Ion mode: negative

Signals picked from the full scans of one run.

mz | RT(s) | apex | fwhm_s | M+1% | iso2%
235.830 | 1117 | 2.0e0 | 4 | - | -
129.885 | 1117 | 8.1e0 | 9 | - | -
455.795 | 1117 | 3.8e0 | 5 | - | -
262.857 | 1118 | 1.8e1 | 3 | - | -
100.935 | 1118 | 6.1e0 | 5 | - | -
537.773 | 1118 | 2.0e0 | 3 | - | -
263.868 | 1118 | 2.9e1 | 6 | - | -
188.935 | 1118 | 4.1e0 | 5 | - | -
230.824 | 1118 | 2.0e0 | 3 | - | -
687.639 | 1119 | 5.1e0 | 5 | - | -
469.773 | 1119 | 1.5e1 | 5 | - | -
118.995 | 1119 | 8.1e0 | 5 | - | -
118.945 | 1119 | 7.1e0 | 3 | - | -
388.825 | 1119 | 4.1e0 | 4 | - | -
214.829 | 1119 | 3.0e0 | 3 | - | -
171.879 | 1120 | 5.1e0 | 5 | - | -
250.952 | 1120 | 2.0e0 | 4 | - | -
183.016 | 1121 | 1.8e1 | 11 | - | -
142.940 | 1121 | 3.2e0 | 4 | - | -
217.857 | 1121 | 2.8e1 | 6 | - | -
352.852 | 1122 | 1.2e1 | 4 | - | -
129.881 | 1122 | 6.1e0 | 3 | - | -
162.982 | 1122 | 1.4e1 | 5 | - | -
496.701 | 1122 | 5.1e0 | 4 | - | -
178.976 | 1123 | 8.1e0 | 6 | - | -
504.744 | 1123 | 4.1e0 | 2 | - | -
393.764 | 1123 | 3.0e0 | 4 | - | -
658.588 | 1123 | 4.1e0 | 3 | - | -
103.918 | 1124 | 1.7e1 | 5 | - | -
103.949 | 1124 | 5.1e0 | 6 | - | -
134.864 | 1124 | 4.1e0 | 4 | - | -
132.908 | 1124 | 2.0e0 | 2 | - | -
104.928 | 1125 | 3.9e0 | 3 | - | -
206.978 | 1125 | 1.4e1 | 3 | - | -
142.906 | 1125 | 2.0e0 | 4 | - | -
100.933 | 1126 | 8.1e0 | 4 | - | -
420.791 | 1126 | 6.1e0 | 5 | - | -
336.799 | 1126 | 3.0e0 | 5 | - | -
179.868 | 1126 | 2.0e0 | 4 | - | -
173.872 | 1126 | 2.1e1 | 4 | - | -
646.620 | 1126 | 3.0e0 | 3 | - | -
162.892 | 1127 | 1.7e1 | 6 | - | -
115.920 | 1127 | 7.1e0 | 5 | - | -
683.649 | 1127 | 3.0e0 | 4 | - | -
263.865 | 1128 | 2.2e1 | 5 | - | -
218.868 | 1128 | 1.9e1 | 8 | - | -
162.983 | 1128 | 1.3e1 | 6 | - | -
134.983 | 1128 | 1.2e1 | 10 | - | -
128.925 | 1128 | 6.1e0 | 5 | - | -
216.885 | 1128 | 3.0e0 | 3 | - | -
129.883 | 1128 | 9.1e0 | 6 | - | -
151.918 | 1128 | 2.0e0 | 3 | - | -
117.929 | 1129 | 6.1e0 | 4 | - | -
118.988 | 1130 | 7.1e0 | 5 | - | -
456.755 | 1130 | 4.1e0 | 6 | - | -
440.834 | 1130 | 3.0e0 | 3 | - | -
292.814 | 1130 | 3.0e0 | 3 | - | -
101.930 | 1130 | 3.0e0 | 4 | - | -
308.845 | 1130 | 3.0e0 | 5 | - | -
358.778 | 1130 | 2.0e0 | 5 | - | -
263.870 | 1131 | 1.7e1 | 6 | - | -
187.841 | 1131 | 3.0e0 | 4 | - | -
352.858 | 1131 | 1.3e1 | 4 | - | -
159.892 | 1131 | 8.1e0 | 8 | - | -
636.659 | 1131 | 2.0e0 | 5 | - | -
206.972 | 1132 | 1.6e1 | 7 | - | -
134.986 | 1132 | 1.4e1 | 4 | - | -
144.900 | 1132 | 5.1e0 | 4 | - | -
453.797 | 1132 | 5.1e0 | 5 | - | -
192.921 | 1132 | 2.0e0 | 4 | - | -
416.803 | 1132 | 3.0e0 | 5 | - | -
173.872 | 1133 | 2.1e1 | 10 | - | -
161.889 | 1133 | 1.2e1 | 2 | - | -
424.790 | 1133 | 7.1e0 | 5 | - | -
191.931 | 1133 | 3.0e0 | 4 | - | -
134.870 | 1133 | 7.4e0 | 4 | - | -
621.671 | 1133 | 3.0e0 | 8 | - | -
102.947 | 1134 | 3.2e1 | 7 | - | -
307.855 | 1134 | 1.2e1 | 4 | - | -
145.927 | 1134 | 1.1e1 | 5 | - | -
115.921 | 1134 | 4.1e0 | 3 | - | -
112.995 | 1134 | 3.0e0 | 4 | - | -
303.801 | 1134 | 2.0e0 | 5 | - | -
659.665 | 1134 | 2.0e0 | 5 | - | -
128.932 | 1135 | 2.0e0 | 3 | - | -
118.995 | 1137 | 9.1e0 | 5 | - | -
101.942 | 1137 | 4.1e0 | 3 | - | -
323.898 | 1137 | 3.0e0 | 3 | - | -
138.011 | 1137 | 2.0e0 | 6 | - | -
180.901 | 1137 | 7.1e0 | 3 | - | -
207.926 | 1137 | 4.1e0 | 6 | - | -
144.899 | 1138 | 7.1e0 | 5 | - | -
408.806 | 1138 | 4.1e0 | 5 | - | -
160.891 | 1139 | 1.2e1 | 3 | - | -
468.751 | 1139 | 3.0e0 | 4 | - | -
502.702 | 1139 | 2.0e0 | 4 | - | -
145.868 | 1139 | 2.0e0 | 3 | - | -
130.892 | 1140 | 5.1e0 | 6 | - | -
160.896 | 1140 | 1.0e1 | 5 | - | -
117.925 | 1140 | 6.2e0 | 4 | - | -
